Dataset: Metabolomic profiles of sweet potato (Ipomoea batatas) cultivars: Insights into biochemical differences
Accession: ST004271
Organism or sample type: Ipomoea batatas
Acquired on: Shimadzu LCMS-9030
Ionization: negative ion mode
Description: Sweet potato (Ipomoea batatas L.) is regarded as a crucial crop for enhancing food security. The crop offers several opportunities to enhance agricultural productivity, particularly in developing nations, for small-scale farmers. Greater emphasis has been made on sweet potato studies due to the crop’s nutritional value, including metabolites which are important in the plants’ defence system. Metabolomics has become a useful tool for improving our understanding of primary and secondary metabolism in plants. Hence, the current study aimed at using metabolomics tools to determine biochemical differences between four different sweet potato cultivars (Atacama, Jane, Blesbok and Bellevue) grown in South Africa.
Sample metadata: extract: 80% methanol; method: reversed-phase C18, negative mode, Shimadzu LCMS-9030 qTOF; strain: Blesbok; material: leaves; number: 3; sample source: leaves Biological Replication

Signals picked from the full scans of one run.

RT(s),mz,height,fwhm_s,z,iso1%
435,595.7372,1.3e3,3,-,-
435,599.3019,9.2e2,8,-,-
435,579.6674,9.0e2,2,-,-
435,580.9546,1.1e3,6,-,-
435,598.0054,9.3e2,3,-,-
435,595.6172,2.0e3,4,-,-
435,595.7018,1.7e3,2,-,-
435,596.8331,1.6e3,7,-,-
435,580.8935,1.0e3,7,-,-
435,716.2610,9.6e2,10,-,-
436,595.9388,2.1e3,2,-,-
436,596.0572,2.1e3,2,-,-
436,595.8598,1.2e3,2,-,-
436,579.4565,3.1e3,2,-,-
436,597.4098,1.4e3,8,-,-
436,715.2571,2.2e3,11,-,-
436,596.1018,2.1e3,2,-,-
436,579.8394,1.1e3,2,-,-
436,597.0367,3.2e3,2,-,-
436,581.4133,1.5e3,4,-,-
436,649.2767,1.2e3,12,-,-
436,637.2458,1.2e3,7,-,-
436,579.5431,1.1e3,2,-,-
436,579.5720,9.8e2,2,-,-
436,596.1662,2.4e3,2,-,-
436,595.5242,1.3e3,2,-,-
436,595.7132,1.2e3,3,-,-
437,595.8792,2.6e3,2,3,78
437,596.8978,1.9e3,3,-,-
437,731.2655,3.0e3,9,1,40
437,579.1983,2.7e3,2,-,-
437,596.5400,2.2e3,2,-,-
437,595.6732,1.7e3,1,-,-
437,799.2538,1.5e3,5,-,-
437,665.2834,1.5e3,9,-,-
437,595.9916,1.4e3,1,-,-
437,648.2767,3.0e3,11,-,-
437,580.1984,1.9e3,2,-,-
437,596.4674,1.6e3,3,-,-
437,579.7992,1.1e3,2,-,-
437,580.9780,1.1e3,4,-,-
438,398.1151,3.0e3,7,-,-
438,553.3157,1.5e3,3,-,-
438,579.0780,1.1e3,2,-,-
438,581.4361,1.0e3,4,-,-
438,596.0570,1.3e3,2,-,-
438,422.1443,9.6e2,6,-,-
438,581.1118,9.5e2,4,-,-
438,596.4391,3.5e3,2,-,-
438,657.3687,3.3e3,5,-,-
438,397.2271,3.1e3,5,1,37
438,427.1437,2.9e3,3,1,33
438,659.3662,1.7e3,5,1,59
438,132.9229,1.6e3,5,-,-
438,923.5233,1.4e3,4,1,59
438,596.1114,1.3e3,1,-,-
438,951.4799,1.2e3,3,1,82
438,576.3323,1.0e3,7,-,-
438,719.2596,9.9e2,4,1,67
438,636.3710,9.2e2,5,-,-
438,427.1448,2.8e3,6,1,33
438,659.4675,1.7e3,8,-,-
438,686.4862,1.6e3,7,-,-
438,599.4112,1.2e3,6,-,-
438,579.6015,1.2e3,2,-,-
438,596.2409,1.0e3,2,-,-
438,495.1327,1.0e3,5,-,-
438,457.3724,9.5e2,5,-,-
438,464.1514,2.6e3,5,1,42
438,441.2536,2.5e3,5,-,-
438,596.4166,2.4e3,2,-,-
438,425.2702,1.9e3,4,1,38
438,579.2235,1.6e3,2,-,-
438,596.0006,1.4e3,4,-,-
438,580.0832,1.3e3,3,-,-
438,561.1240,1.3e3,4,-,-
438,580.9529,9.3e2,4,-,-
439,397.1196,2.3e3,8,-,-
439,535.3863,2.1e3,5,-,-
439,375.1488,1.7e3,5,-,-
439,533.2898,1.4e3,5,1,46
439,579.8715,1.3e3,5,-,-
439,580.5248,1.2e3,3,2,80
439,580.0452,1.1e3,3,-,-
439,445.1307,9.0e2,4,-,-
439,685.4830,3.3e3,42,-,-
439,567.2859,2.2e3,5,1,32
439,112.9852,1.7e3,5,-,-
439,696.3712,1.1e3,5,-,-
439,654.3619,9.9e2,5,-,-
439,579.9190,9.6e2,2,-,-
439,660.4709,9.1e2,5,-,-
439,580.4133,2.6e3,1,-,-
439,579.6228,9.6e2,2,-,-
439,869.5288,9.5e2,4,-,-
439,809.5012,1.6e3,6,-,-
439,395.2211,1.5e3,4,-,-
439,434.1842,1.3e3,7,-,-
439,117.9282,1.2e3,8,-,-
439,536.3894,9.8e2,4,-,-
439,323.1897,9.7e2,4,-,-
440,493.1362,2.1e3,5,-,-
440,406.1461,1.9e3,8,-,-
440,316.9480,1.1e3,4,-,-
440,596.0753,1.7e3,4,-,-
440,579.1309,2.9e3,3,-,-
440,130.9438,2.6e3,8,-,-
440,658.3718,1.6e3,5,-,-
440,248.9608,1.5e3,6,-,-
440,595.5842,1.4e3,4,-,-
440,580.7759,9.6e2,2,-,-
440,445.3605,3.3e3,2,-,-
440,144.9230,1.7e3,8,-,-
440,579.5342,9.4e2,4,-,-
441,596.4294,2.6e3,2,-,-
441,476.9095,1.8e3,1,-,-
441,612.2553,1.0e3,3,-,-
441,453.1979,9.8e2,5,-,-
441,595.4558,3.0e3,2,-,-
441,501.2243,2.3e3,5,-,-
441,475.2631,1.6e3,5,-,-
441,581.2088,2.0e3,2,-,-
442,481.3899,3.3e3,4,-,-
442,581.2142,1.9e3,2,-,-
442,485.2788,1.1e3,5,-,-
442,596.1527,1.0e3,1,-,-
442,579.1424,1.6e3,3,-,-
442,580.4174,1.1e3,1,-,-
442,136.8915,9.3e2,5,-,-
442,580.1350,1.6e3,3,-,-
442,596.4504,1.2e3,1,-,-
442,477.1613,1.1e3,2,-,-
442,649.1997,1.0e3,5,-,-
442,481.3617,1.0e3,3,3,90
442,515.2303,9.1e2,16,-,-
442,481.8981,1.9e3,2,-,-
442,477.7903,1.2e3,3,-,-
442,134.8944,2.5e3,9,-,-
442,595.1777,2.5e3,2,-,-
442,477.4213,1.4e3,3,-,-
442,482.1142,1.3e3,2,-,-
443,435.2427,2.1e3,8,-,-
443,596.4135,2.0e3,2,-,-
443,944.5051,1.6e3,6,-,-
443,503.1958,1.5e3,5,-,-
443,477.4363,9.8e2,2,2,56
443,446.9717,9.9e2,12,-,-
443,481.7279,2.0e3,1,-,-
443,596.1784,1.7e3,3,-,-
443,445.7739,1.6e3,1,-,-
443,445.6205,1.5e3,8,-,-
443,433.3776,1.1e3,4,-,-
443,595.1263,9.6e2,3,-,-
443,477.2124,9.6e2,3,-,-
443,447.7191,9.3e2,3,2,52
443,528.1597,2.1e3,6,-,-
443,599.1713,1.6e3,12,-,-
443,481.8695,1.6e3,2,-,-
443,481.6093,1.4e3,3,-,-
443,482.0286,1.3e3,3,-,-
443,479.2884,1.3e3,7,-,-
443,595.5416,1.1e3,1,-,-
443,585.1559,9.6e2,11,-,-
444,445.5752,2.5e3,2,-,-
444,545.2728,2.3e3,9,-,-
444,600.1617,1.7e3,8,-,-
444,481.8049,1.6e3,2,-,-
444,580.1885,1.4e3,2,-,-
444,481.6385,1.3e3,4,-,-
444,447.1736,1.2e3,10,-,-
444,482.9528,1.1e3,7,-,-
444,980.5283,1.1e3,7,-,-
444,966.5875,9.1e2,6,-,-
444,481.7191,1.6e3,1,-,-
444,477.4006,1.3e3,5,-,-
444,578.2083,1.2e3,8,-,-
444,879.4823,2.7e3,9,-,-
444,446.8039,1.7e3,12,-,-
444,481.5441,1.4e3,2,-,-
444,482.0106,1.2e3,2,-,-
444,447.5469,1.2e3,3,3,50
444,485.2733,1.0e3,2,-,-
444,445.8072,2.2e3,2,-,-
444,481.7614,1.6e3,3,-,-
444,482.5654,1.3e3,11,-,-
444,597.1775,1.2e3,6,-,-
444,853.4665,9.3e2,11,-,-
445,482.3798,3.6e3,3,2,45
445,927.5030,3.5e3,8,-,-
445,445.9224,2.1e3,3,-,-
445,445.5098,2.1e3,6,-,-
445,446.1728,1.9e3,8,-,-
445,446.4947,1.9e3,11,-,-
445,481.9403,1.5e3,4,-,-
445,481.5805,1.3e3,2,-,-
445,481.9829,1.2e3,6,-,-
445,483.0930,1.0e3,3,-,-
445,447.6932,9.2e2,4,-,-
445,583.1866,2.9e3,8,-,-
445,446.3935,2.4e3,10,-,-
445,446.5469,1.7e3,10,-,-
445,545.3097,1.2e3,7,-,-
445,727.4132,9.4e2,4,-,-
445,915.4981,2.3e3,6,-,-
445,481.5937,2.0e3,2,-,-
445,959.5488,1.8e3,6,-,-
445,446.6259,1.6e3,6,-,-
445,482.7033,1.5e3,3,1,36
445,893.4884,1.5e3,8,-,-
445,482.8563,1.4e3,4,2,69
445,880.4863,1.4e3,8,-,-
445,482.0399,1.4e3,4,-,-
445,447.6393,1.3e3,7,-,-
445,564.1817,1.2e3,7,-,-
445,985.5070,2.9e3,6,1,51
445,543.1680,2.7e3,8,-,-
445,445.5777,2.6e3,6,-,-
445,579.1909,2.3e3,7,-,-
445,445.7108,2.2e3,4,-,-
445,482.0187,1.8e3,2,2,54
445,482.7500,1.6e3,7,-,-
445,482.7775,1.4e3,7,-,-
445,447.0020,1.2e3,10,-,-
445,586.1631,1.2e3,10,-,-
445,482.1696,1.1e3,2,-,-
445,577.2071,3.1e3,8,-,-
445,446.0228,1.8e3,10,-,-
445,447.6694,1.4e3,3,-,-
445,482.5941,1.3e3,8,-,-
445,482.6457,1.1e3,9,-,-
445,608.0761,9.0e2,7,-,-
446,445.8754,2.6e3,9,-,-
446,481.9484,2.2e3,3,-,-
446,606.2450,2.0e3,10,-,-
446,928.5063,2.0e3,7,-,-
446,482.7226,1.6e3,6,1,45
446,483.7840,1.2e3,2,-,-
446,565.1911,1.2e3,10,-,-
446,481.7385,1.2e3,2,-,-
446,482.6200,1.1e3,9,-,-
446,555.2287,9.1e2,1,-,-
446,446.6470,2.7e3,9,-,-
446,482.4905,1.7e3,3,3,96
446,446.8371,1.7e3,9,-,-
446,445.4628,1.3e3,4,-,-
446,482.1934,1.2e3,3,-,-
446,916.5056,1.2e3,6,-,-
446,922.5232,1.1e3,6,-,-
446,446.7743,2.2e3,10,-,-
446,482.1368,1.9e3,1,-,-
446,482.8019,1.7e3,7,-,-
446,446.5218,1.7e3,11,-,-
446,555.3992,1.5e3,4,-,-
446,596.4475,1.5e3,5,-,-
446,481.9140,1.3e3,3,-,-
446,556.4492,1.0e3,1,-,-
446,482.4110,2.7e3,4,-,-
446,445.5475,2.4e3,9,-,-
446,481.7527,2.3e3,1,3,67
446,446.7218,2.2e3,8,-,-
446,555.9255,1.3e3,1,-,-
446,481.8029,1.3e3,2,-,-
446,556.2237,1.2e3,2,-,-
446,546.2752,1.1e3,2,-,-
446,483.0616,9.8e2,6,-,-
447,445.9469,1.6e3,5,-,-
447,481.5102,1.4e3,5,-,-
447,445.6051,1.4e3,10,-,-
447,476.3854,1.3e3,2,-,-
447,533.1627,1.0e3,10,-,-
447,445.7874,3.0e3,6,-,-
447,446.7464,2.2e3,9,-,-
447,481.8799,1.9e3,2,-,-
447,556.2055,1.8e3,7,-,-
447,446.9429,1.2e3,2,-,-
447,445.5286,1.2e3,3,-,-
447,557.1062,9.2e2,5,-,-
447,596.4023,9.1e2,4,-,-
447,555.5399,1.9e3,2,-,-
447,556.4309,2.6e3,3,-,-
447,446.6001,2.0e3,11,2,84
447,481.4798,2.0e3,1,-,-
447,445.9980,2.0e3,2,-,-
447,595.1714,1.7e3,5,-,-
447,445.7432,1.6e3,4,-,-
447,596.4139,1.5e3,3,-,-
447,555.7794,1.4e3,1,-,-
447,555.7445,1.3e3,1,3,69
447,555.5193,1.2e3,4,-,-
447,447.1458,1.0e3,10,-,-
448,445.6526,2.3e3,8,-,-
448,446.6722,2.3e3,9,-,-
448,555.5915,1.7e3,1,-,-
448,481.6328,1.3e3,2,-,-
448,556.6393,1.2e3,2,-,-
448,447.6103,1.1e3,10,-,-
448,447.1215,1.1e3,6,-,-
448,556.8393,1.0e3,1,-,-
448,481.2162,1.0e3,2,-,-
448,446.9206,9.7e2,3,-,-
448,548.1680,1.4e3,8,-,-
448,447.5550,1.1e3,2,-,-
448,482.7011,1.0e3,3,-,-
448,485.2782,9.8e2,3,-,-
448,555.8199,9.8e2,3,-,-
448,445.7602,2.9e3,6,-,-
448,556.9436,2.3e3,4,2,47
448,481.7256,2.1e3,2,-,-
448,447.0359,1.5e3,8,3,69
448,482.6753,1.5e3,8,-,-
448,481.8195,1.3e3,3,-,-
448,556.6897,1.2e3,8,-,-
448,446.4464,1.2e3,6,-,-
448,544.1680,1.2e3,7,-,-
448,557.1606,1.1e3,2,-,-
448,557.0014,1.1e3,7,-,-
448,446.4690,1.1e3,9,-,-
448,446.3461,3.1e3,10,-,-
448,278.1553,2.4e3,4,-,-
448,445.1795,2.2e3,2,-,-
448,446.2042,2.1e3,3,-,-
448,557.4162,1.8e3,5,1,36
448,559.2916,1.8e3,5,-,-
448,445.6359,1.3e3,9,-,-
448,446.8674,1.2e3,10,2,87
448,481.9653,1.2e3,2,-,-
448,557.0722,1.2e3,5,1,38
448,482.1679,1.1e3,3,-,-
448,556.9754,9.9e2,7,-,-
448,696.2172,9.3e2,5,-,-
448,556.8092,1.7e3,4,3,56
448,555.9747,1.4e3,3,-,-
448,556.8589,1.4e3,4,-,-
448,555.6997,1.4e3,2,-,-
448,556.8889,1.3e3,7,3,81
448,556.7213,1.2e3,3,2,85
448,447.6678,1.2e3,3,-,-
448,447.5814,1.2e3,9,3,49
448,655.2119,1.1e3,5,-,-
449,556.5333,1.8e3,3,-,-
449,545.2952,1.6e3,1,-,-
449,476.3927,1.4e3,2,-,-
449,555.7352,9.9e2,2,-,-
449,446.3740,3.2e3,9,1,33
449,481.4907,2.7e3,2,-,-
449,556.0589,2.7e3,2,-,-
449,446.5720,2.1e3,10,-,-
449,556.0976,2.0e3,2,-,-
449,555.9893,1.9e3,3,-,-
449,446.1461,1.5e3,8,-,-
449,555.5716,1.1e3,2,-,-
449,447.6939,9.0e2,4,-,-
449,446.6264,1.5e3,6,-,-
449,557.3924,1.4e3,5,-,-
449,556.7489,9.3e2,6,-,-
449,557.1908,9.2e2,1,-,-
449,556.5166,2.5e3,1,-,-
449,557.0342,1.5e3,5,-,-
449,555.5973,1.2e3,2,-,-
449,556.7765,1.2e3,7,1,42
450,482.1399,1.7e3,2,-,-
450,445.8064,1.4e3,2,-,-
450,915.4966,1.4e3,4,-,-
450,481.5827,1.2e3,3,-,-
450,567.3504,1.0e3,8,-,-
450,556.4040,2.8e3,2,-,-
450,481.6067,1.2e3,1,-,-
450,445.5899,9.8e2,1,-,-
450,556.1226,1.9e3,6,-,-
450,482.0090,1.3e3,4,-,-
450,446.4217,1.2e3,4,-,-
450,595.1701,1.0e3,2,-,-
450,556.2337,1.7e3,2,-,-
450,481.4703,1.2e3,2,-,-
450,557.8883,1.1e3,2,-,-
451,555.7488,1.3e3,2,-,-
451,481.9150,1.0e3,3,-,-
451,445.9890,9.3e2,2,-,-
451,543.2143,1.8e3,15,-,-
451,445.1725,1.5e3,2,-,-
451,573.2961,1.3e3,8,-,-
451,556.1674,2.9e3,2,3,50
451,556.0389,1.8e3,4,-,-
451,625.2753,9.9e2,11,-,-
451,445.9629,1.4e3,3,-,-
452,555.8793,2.2e3,2,-,-
452,555.5215,2.1e3,3,-,-
452,446.1383,1.8e3,2,-,-
452,446.0695,1.1e3,2,-,-
452,481.9399,1.0e3,2,-,-
452,557.1383,9.7e2,3,-,-
452,555.6921,1.1e3,5,-,-
452,445.6511,9.5e2,1,-,-
452,445.4504,9.2e2,4,-,-
452,556.0001,1.3e3,1,-,-
452,446.1129,9.9e2,3,-,-
452,555.6029,2.1e3,1,-,-
452,445.7887,1.9e3,3,-,-
452,481.3616,1.2e3,11,-,-
452,635.2528,3.0e3,6,-,-
